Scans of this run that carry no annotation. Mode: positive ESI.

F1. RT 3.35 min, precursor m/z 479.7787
- +++, 30-100%: 185.1667
- ++, 10-30%: 213.1607	300.1557	333.2122	447.2553	86.1014	147.1154	229.1182	186.1680	187.0731
- +, 0-10%: 246.1815	202.0821	130.0900	328.1882	228.1354	414.1964	201.1252	129.1065	301.1527	430.2307	297.1532	315.1664	448.2589	283.1398	159.0793	214.1655	334.2138	386.2010	272.1588	184.0719	369.1790	157.1359	187.1092	159.1151	468.2454	84.0862

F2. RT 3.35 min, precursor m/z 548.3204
- +++, 30-100%: 199.1809	227.1760
- ++, 10-30%: 86.1018	325.1870	231.0974	244.1652	302.1333	228.1785	203.1034	200.1836	129.1044	358.2079
- +, 0-10%: 328.2232	185.1648	396.2254	326.1870	215.1415	183.1475	147.1169	201.0876	539.3242	310.2085	197.1283	211.1456	483.2858	187.1441	245.1679	263.1816	213.1667	548.3189	518.7937	240.0951	201.1242	297.1951	435.2390	120.0856

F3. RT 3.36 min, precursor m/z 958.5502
- +++, 30-100%: 447.2614	458.2342	512.3036	568.2859	399.2222	542.2649	348.2050	790.2767	228.1224	301.1576	300.1561	484.2283	599.3154	467.2576	507.7287	843.3226	597.2386	200.1116	608.3025	333.2102	599.2676	615.3460	253.1939	440.2221	956.1298	187.1126	425.2102	941.5790	545.2712	574.2990	485.2904	609.2754	955.8537	337.2029	557.2356	626.3503

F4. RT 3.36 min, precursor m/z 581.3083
- +++, 30-100%: 215.1393	563.2865	243.1343	397.2084	326.1709
- ++, 10-30%: 379.1983	197.1301	564.2881	415.2195	308.1597	173.0942	216.1446
- +, 0-10%: 344.1799	510.2921	286.1759	225.1242	398.2103	145.0997	369.2132	185.1279	327.1724	244.1364	351.2011	460.2467	565.2875	528.3051	380.1999	86.1021	286.1395	278.1536	357.2105	147.1151	268.1306	545.2738	345.1842	129.0689

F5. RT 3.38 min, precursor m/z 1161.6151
- +++, 30-100%: 1161.6282
- +, 0-10%: 564.2678	542.2733	350.1061	330.2092	70.9345	650.3963	616.2313	505.2487	356.1346	1132.8336	519.2665	1003.4219	379.1235	515.3012	651.3547	696.1866	854.4747	215.1028	929.2354	543.2881	621.3094	698.8111	532.3041	563.2886	646.1889	783.4809	274.1720	602.2844	1022.4440	657.3054	683.2278	331.1821	358.1147	375.1807	648.1041

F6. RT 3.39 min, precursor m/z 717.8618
- +++, 30-100%: 186.0875	299.1714
- ++, 10-30%: 568.7835	717.8622	271.1740	569.2820	226.1208
- +, 0-10%: 450.2166	677.3457	187.0925	716.3032	625.8302	715.4221	625.3256	286.1777	215.1458	353.1812	600.3148	254.1517	335.1866	358.1660	572.2867	571.8048	229.1152	260.1514	136.0780	169.0651	549.2944	220.0873	343.1638	300.1749	219.1293	386.2198	617.8235	328.1742	474.1750

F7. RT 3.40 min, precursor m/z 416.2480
- +++, 30-100%: 116.0731	175.1201	161.0937	143.0821	401.2866	288.2002	243.1349	102.0596	86.1014
- ++, 10-30%: 199.1801	189.0858	171.0779	213.0885	110.0773	271.1715	227.1737	158.0950	215.1382	147.1154	120.0833	201.1234	203.1033	231.0997	136.0776	197.1295	84.0851	156.0786	130.0679	384.2620	172.1186	129.1100	226.1239	143.1182	402.2884	187.1084	155.0848

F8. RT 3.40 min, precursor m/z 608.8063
- +++, 30-100%: 487.2863	136.0774	601.3260	161.0936	129.1055	189.0890	183.1511
- ++, 10-30%: 298.1740	488.2810	244.1488	319.1978	341.1756	211.1437	116.0746	223.1059	251.1039	602.3315	218.1485	365.1472	270.1455	436.2468	390.2380	217.0826	278.1126	280.1614	84.0874
- +, 0-10%: 323.1723	300.1193	313.1414	279.1378	551.3060	86.1010	229.1544	233.0909	359.1824	201.1227

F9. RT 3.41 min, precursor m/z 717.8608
- +++, 30-100%: 186.0897	299.1694	568.7769
- ++, 10-30%: 717.8673	569.2816	396.2287	193.0998	271.1733	187.0937	226.1198	549.2881	360.1413	716.3322	715.3636	297.1552	169.0633	278.1097	263.0985	413.1831	450.2245	715.3311	158.0959
- +, 0-10%: 715.4076	234.1482	344.1387	489.2355	483.2563	702.3491	625.8241	221.0932	368.2197	335.1866	298.1533	601.2914	674.3246	314.1657

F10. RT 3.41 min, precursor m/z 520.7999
- +++, 30-100%: 127.0903	155.0844
- ++, 10-30%: 248.1635	252.1366	413.2045	197.1305	129.1062	169.1366	361.2452	520.8071	217.0856
- +, 0-10%: 175.0888	295.1654	323.2055	136.0767	201.1212	147.1139	474.3227	156.0865	330.1673	199.1799	213.1586	204.1405	245.1284	458.2371	242.1529	229.1292	215.1437	272.1649	86.0978	130.0931	284.1607	498.2918	518.2613	302.1732	438.2185

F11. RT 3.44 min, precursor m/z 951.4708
- +++, 30-100%: 401.1652	948.4711	201.1234	569.2483	452.2625	330.1699	567.3087	274.1445	895.3930	608.2990	175.1270	258.1170	883.3434	585.3179	330.1347	187.1084	471.2538	391.2124	632.3369	528.1985	385.1268	503.2306	949.4874	812.2424	430.3022	451.2436	99.0560	500.2360	588.2650	660.2638
- ++, 10-30%: 261.1124	470.2126	303.1689	470.1290	275.1207	345.1762

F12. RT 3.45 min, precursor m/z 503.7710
- +++, 30-100%: 136.0786
- ++, 10-30%: 201.1234	212.1019	171.1122	137.0820	129.1057	169.0999
- +, 0-10%: 259.0998	245.1885	260.0886	120.0841	334.1693	294.1810	86.1001	215.1396	102.0584	331.1687	258.1104	231.1031	199.1826	229.1190	185.1301	141.1058	488.2409	276.1713	197.1271	233.1701	300.1494	265.0998	217.0799	147.1180	248.1408	261.0948	380.1906	359.1740	273.1169

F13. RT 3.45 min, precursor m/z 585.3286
- +++, 30-100%: 230.0768	300.1913
- ++, 10-30%: 129.1056	343.1566	230.1497	86.1020	202.0827	185.0581	360.1855	529.3293	212.0639	178.0716
- +, 0-10%: 315.1654	229.1160	183.1136	298.1405	301.1901	201.1227	297.1109	357.1819	242.1434	231.0830	429.2869	120.0827	215.1380	428.2886	213.0488	147.1164	342.2021	471.2161	183.1486	169.0982	136.0769	203.0977	129.0652	200.1400

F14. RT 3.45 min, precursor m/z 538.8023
- +++, 30-100%: 213.1593	185.1655	458.2231	279.1645	211.1462
- ++, 10-30%: 293.1481	295.1550	236.1125	136.0786	120.0836	265.1497	185.1298	86.1012	249.1201	217.1202	157.1336	525.2659	313.1697	279.1376	215.1361	341.1650	214.1610	159.0771	488.2311	349.1869	331.1911	359.1828	277.1142	187.1438	362.1972	130.0854	110.0771	175.1197	201.1223	414.2009	173.0932

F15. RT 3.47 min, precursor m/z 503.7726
- +++, 30-100%: 136.0776	129.1041	201.1325	86.1005	120.0839	229.0898	201.0978
- ++, 10-30%: 136.0455	245.1464	273.1642	229.1210	258.1371	110.0751	185.1329	116.0736	230.1385	173.1020	245.1204	243.1400	273.1426	391.1556	187.1385	231.0853	279.1451	187.1099	197.1062	175.1120	371.2448	227.1825	244.1082	147.0788	171.1003	213.0917	84.0851	159.0766	261.1516

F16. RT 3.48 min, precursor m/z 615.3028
- +++, 30-100%: 217.1384	613.3148	169.1350	277.1558	376.2285
- ++, 10-30%: 360.1672	245.1283	215.1440	229.1191	217.0857	212.1053	136.0781	545.2756	249.1591	613.2585	527.3296	86.1044	197.1288	357.1787	187.1134	345.1661	201.1306	201.1106	345.2300	612.3041	189.0869	301.1161	415.1847	440.1761	230.1073	250.1286	325.1965	428.2503	440.2134	399.2289	327.1384

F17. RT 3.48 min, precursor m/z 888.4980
- +++, 30-100%: 888.4891
- ++, 10-30%: 390.2070
- +, 0-10%: 499.2788	647.3517	391.2039	685.3642	500.2911	400.2049	471.2924	503.2931	386.1867	454.2579	329.1881	560.3039	204.0912	504.2888	746.4358	686.3673	657.3767	686.3341	612.3250	159.0753	648.3271	372.1672	245.0831	487.1861	159.0966	648.3715	669.2633	742.4087	871.4926	187.1119	243.1300	204.1343	302.1305	242.1500

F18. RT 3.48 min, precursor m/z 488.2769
- +++, 30-100%: 183.1519	201.1218	136.0799	242.1547	211.1472	86.1040	229.1204	129.1068	120.0859	147.1160	310.1779	243.1383	84.0878	101.0782
- ++, 10-30%: 227.1716	244.0962	431.7456	454.2374	229.1550	191.1187	357.1854	346.1259	374.1292	233.1263	263.1399	339.1992	157.1034	260.1542	226.1300	175.1239	171.1129	343.1673	213.0938	202.1144	215.1376	310.1433

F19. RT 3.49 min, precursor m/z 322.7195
- +++, 30-100%: 143.1201	187.1462	86.1015	147.1181	130.0911
- ++, 10-30%: 129.1048	260.1958	197.1239	84.0848	215.1396
- +, 0-10%: 142.1210	101.0744	144.1245	87.1084	188.1494	120.0868	85.0877	310.2062	152.0934	125.1200	158.0969	131.0891	169.1320	110.0738	229.1536	261.1900	133.0641	169.1093	228.0908	116.0671	129.0767	130.0588	222.0880	282.1678	284.0677	127.0816

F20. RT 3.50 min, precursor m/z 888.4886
- +++, 30-100%: 390.2164	499.3054	386.2035	586.3090	391.2024
- ++, 10-30%: 400.2231	204.0895	499.2672	237.1309	635.2690	560.3333	288.1353	503.3216	215.1358	213.0903	647.3782	501.2321	743.4427	187.1303	329.1756	368.1962	429.2201	258.1287	288.1134	455.1656	685.3481	359.1671	290.1022	327.2070	471.2846	126.0638	475.2774	357.1949	242.1546	263.1181	414.2207

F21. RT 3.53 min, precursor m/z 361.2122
- +++, 30-100%: 110.0745	229.1525	197.1266	251.1465	166.0646	120.0841	183.1516	86.1040	234.1226
- ++, 10-30%: 215.1304	223.1532	230.1588	84.0504	235.1325	141.1034	348.1934	194.0844	330.1913	252.1562	136.0849	116.0743	188.0736	216.1258	302.2006	198.1375	247.1473	102.0604	159.1214	244.0820	228.1206	147.1064	148.0724
- +, 0-10%: 131.0914	137.0391	275.1402	189.0878

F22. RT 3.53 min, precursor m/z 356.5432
- +++, 30-100%: 110.0751	175.1216	251.1539	223.1576	126.0627
- ++, 10-30%: 213.1640	271.1826	178.1374	288.2108	161.0958	185.1656	171.0782	187.1503	189.0943	116.0729	120.0819	158.0929	166.0666	129.1081	234.1347	84.0481
- +, 0-10%: 86.1021	153.0667	84.0847	93.0509	101.0751	183.1579	185.1037	169.1370	143.0869	238.1617	215.1409	156.1165	170.1488	233.1460	192.0720

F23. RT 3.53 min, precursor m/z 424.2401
- +++, 30-100%: 129.1061	204.1344	102.0592	84.0855	86.1011	209.0970	84.0505	147.1181	226.1188	120.0853
- ++, 10-30%: 130.0909	118.0912	136.0781	197.1292	110.0767	184.1116	215.1411	97.0448	217.0879	185.0584	186.1274	325.0641	227.0649	317.2156	143.0465	282.0740	199.1826	181.0639	100.0776	141.1017	130.0555	255.0609	208.1038	243.1412	139.0516	233.0508

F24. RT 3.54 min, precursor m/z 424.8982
- +++, 30-100%: 204.1369	129.1045	147.1151	317.2242	86.1011	226.1196	102.0555
- ++, 10-30%: 84.0854	243.1502	130.0859	120.0839	217.0845	215.1410	143.0501	213.0472	325.0630	282.0727	186.1271	356.2347	231.1706	185.0590	118.0882	209.0842	245.0793	84.0507	233.0410	136.0780	230.0734	205.1360	231.0999
- +, 0-10%: 141.1008	87.0588	197.1340	339.1690	187.1176	184.0734

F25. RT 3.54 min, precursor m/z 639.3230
- +++, 30-100%: 263.1367	313.1742	295.1626	323.1578	331.1842	279.1320	341.1693
- ++, 10-30%: 293.1469	265.1527	470.2234	359.1791	251.1378	116.0741	120.0837	236.1133	218.1026	297.1427	264.1402	440.2178	204.1319	269.1487	187.1440	215.1376	261.1222	349.1942	585.2897	426.1986
- +, 0-10%: 296.1672	230.0743	332.1869	314.1766	200.0902	555.2697	324.1606	488.2331	342.1735

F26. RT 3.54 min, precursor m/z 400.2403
- +++, 30-100%: 120.0843	143.1200	185.0947
- ++, 10-30%: 157.1004	171.1149	175.1208	255.1434	173.1313	298.1732	229.1532	201.1241	280.1651	217.1308	212.1433	272.1761	136.0772	86.1017	245.1314	169.1334
- +, 0-10%: 167.0829	329.1911	112.0899	172.1158	187.1488	197.1121	313.1921	286.1785	185.1805	349.2283	392.7471	116.0725	84.0875	245.1662	155.0845	230.1543	140.0800

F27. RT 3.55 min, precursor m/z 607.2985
- +++, 30-100%: 237.1211	265.1172
- ++, 10-30%: 235.1162	136.0773	344.1372	120.0831	589.3290	229.1205	607.3063	215.1348	166.0647	263.1308	187.1441	173.0940
- +, 0-10%: 147.1142	212.1004	173.1267	301.1828	443.2119	201.1213	207.1208	197.1358	231.1118	110.0717	245.0665	266.1142	277.1482	276.1316	86.1043	216.1417	199.1132	494.2829	605.2822	211.1457	213.1205	248.1589

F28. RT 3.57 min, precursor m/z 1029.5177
- +++, 30-100%: 1029.5178	446.2562
- ++, 10-30%: 1026.5918	350.1562	419.1744	621.3409	279.1066
- +, 0-10%: 138.0560	293.1654	1027.5441	447.2788	398.1376	490.2816	504.2557	329.1363	186.0702	524.2899	204.0896	447.2550	615.2267	697.3909	205.0857	1026.4377	251.1155	439.2112	352.1620	263.1235	356.2155	274.1318	587.2441	641.3244	340.1705	1025.5880	428.2623	602.2416	414.1932

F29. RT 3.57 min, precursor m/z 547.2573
- +++, 30-100%: 120.0843	187.1053	201.1243	136.0797	199.1744
- ++, 10-30%: 86.1035	213.0831	185.0940	147.1152	187.1390	298.1330	110.0748	227.1675	263.1266	284.1595	130.0723	171.1064	215.1332	217.1178	218.1514	245.1264	351.2092	277.1120	279.1330	431.2199	229.1523	244.1657	328.1712	129.0991	173.1292	201.0858	132.1039	233.1557	157.0931	285.1569	183.1510

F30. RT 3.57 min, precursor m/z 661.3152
- +++, 30-100%: 540.3487	171.1137	659.2983	215.1446	143.1194	201.1184	136.0791	229.1156	219.1311	285.1422	229.1533	159.0912
- ++, 10-30%: 200.1450	258.1021	541.3425	199.0835	279.1302	417.1765	330.1347	273.1156	228.1333	243.1343	245.1103	618.2650	486.2452	201.0839	369.1818	231.0858	300.1583	173.1234	375.1408	477.1697	301.1596	214.1632	329.1707	383.1857

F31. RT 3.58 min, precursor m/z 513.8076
- +++, 30-100%: 251.1175	446.2534
- ++, 10-30%: 279.1118	206.0984	252.1208	120.0839	104.0558	447.2530
- +, 0-10%: 442.2660	248.1575	191.1148	199.1804	143.1180	171.1139	288.1320	219.1108	271.1374	227.1702	215.1391	428.2442	350.1443	282.1394	199.1105	147.1152	300.1465	306.1402	86.0979	207.1032	349.1991	181.1027	253.1134	286.1313	129.1017	443.2730	280.1080	230.1441

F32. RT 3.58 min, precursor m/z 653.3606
- +++, 30-100%: 171.1146	143.1196	568.3376	244.1633
- ++, 10-30%: 569.3398	493.1950	639.3704	595.9746	596.3034	402.6994	459.2292	500.7517	435.2366	358.2003	393.6845	346.1455	640.3837	609.7917	325.1832	596.6557	465.2044	231.0930	509.7540
- +, 0-10%: 403.1968	596.9822	215.1391	341.1771	445.2390	226.1547	651.3122	424.1429	565.2674	203.1018	589.9646	651.3411	300.1501

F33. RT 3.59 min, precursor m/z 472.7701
- +++, 30-100%: 428.2662	242.1539
- ++, 10-30%: 429.2689	259.1811	86.1021	231.1152	411.2352	143.1231	232.1424	171.1142	370.2159	175.1228	248.1445	101.0758	299.1734	243.1378	169.1379	197.1285
- +, 0-10%: 276.1360	120.0836	214.1527	215.1446	344.2011	158.0936	227.1036	215.1191	131.1220	331.2076	430.2736	229.1233	245.1267	230.1318	352.2093	129.0667	410.2557	368.2321

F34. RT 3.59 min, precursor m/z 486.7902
- +++, 30-100%: 147.1147	314.1716	185.0929	246.1809	140.0725	477.7794	129.1049	212.1015	230.1162	201.0885	157.1353
- ++, 10-30%: 359.2662	185.1296	130.0897	202.1199	229.1530	283.1384	86.1006	397.1971	184.1100	478.2770	213.0895	385.2065	468.2396	243.1326	101.0756	256.1669	238.1203	396.2251	413.2375	467.2592	266.1115	185.1673	173.0915	195.0787	369.2151

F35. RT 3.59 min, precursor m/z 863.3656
- +++, 30-100%: 863.3749	359.1357	234.1452	420.2245
- ++, 10-30%: 274.1251	522.2057	302.1197	860.4528	147.1162	861.4592	579.2245	523.2036	494.2133	817.3928	713.3112	284.1019	666.2458
- +, 0-10%: 548.2883	421.2230	712.8162	303.1134	819.4282	130.0919	650.8560	234.0885	760.2953	495.2122	859.4203	423.2498	235.1575	365.1430	855.3311	795.2946	288.0890	854.8636	251.1439

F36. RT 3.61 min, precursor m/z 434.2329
- +++, 30-100%: 345.2256	232.1431	226.1198	175.1215	129.1061
- ++, 10-30%: 86.1013	102.0599	217.0845	215.1172	209.0931	243.1424	346.2291	215.1397	158.0951	245.0763	282.0745	325.0651	84.0863	184.0753	231.0971	202.0835	197.1329	213.0517	143.0485	199.1837	328.2007	185.0599	339.2053
- +, 0-10%: 259.0964	88.0453	230.0778	255.0628	87.0608	157.0650	181.1024	356.2249

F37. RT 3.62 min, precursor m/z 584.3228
- +++, 30-100%: 342.1245	183.1490	479.2537	211.1456	479.7527	136.0776
- ++, 10-30%: 455.2161	249.1597	229.1502	213.0898	102.0571	147.1154	308.1982	129.1054	357.1741	343.1391	582.2713	584.3147	357.2007	173.1322	244.0953	184.1515	581.2910	201.1272	242.1465	181.0976	197.1284	582.3075	480.2407	215.1353	322.1406	364.1843	424.2113	228.1331	212.1425	213.1530

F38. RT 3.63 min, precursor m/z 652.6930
- +++, 30-100%: 143.1216	568.3549	171.1164	650.8610	244.1693	639.3986	493.2119
- ++, 10-30%: 401.7159	358.2146	345.1698	231.1001	102.0592	325.1945	569.3530	144.0690	499.7769	465.2162	595.3413	640.4030	215.1424	172.0648	573.3060	331.1762	199.1113	435.2427	458.2615	396.2318	144.1223	172.1205	402.2131	263.1359	459.2557	302.1329	596.6616	245.1687	203.1073

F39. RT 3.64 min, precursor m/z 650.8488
- +++, 30-100%: 568.3427	143.1202	171.1140	244.1635	650.8490	401.7060	639.3757
- ++, 10-30%: 144.0686	493.1965	569.3501	172.0599	640.3825	331.1678	345.1651	102.0590	325.1871	435.2383	358.2088	231.0943	595.9903	402.2051	465.2072	595.3234	573.7958	595.6514	301.1049	649.3340	302.1300	499.7658	458.2442	215.1387
- +, 0-10%: 172.1165	648.3074	86.1012	199.1853	346.1600

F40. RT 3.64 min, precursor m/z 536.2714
- +++, 30-100%: 215.1396	197.1315	276.1384	277.1161	166.0846	120.0826	101.0720	143.1217	136.0741	242.1519	231.1112
- ++, 10-30%: 129.1059	116.0730	225.1191	225.1610	110.0752	171.1139	130.0883	201.1210	213.0856	156.0786	294.1527	175.1192	187.1162	121.0811	243.1379	295.1660	84.0858	300.1568	187.0985	253.1479	329.1582	113.0762	269.1525	253.1668	181.1037

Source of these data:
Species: Mus musculus
Mass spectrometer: maXis 4G
Run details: extract: methanol-water (7:3); material: caecum; treatment: PLT bile acid gavage
Project: Bile acids gavage experiment
Tags: bile acids, mice
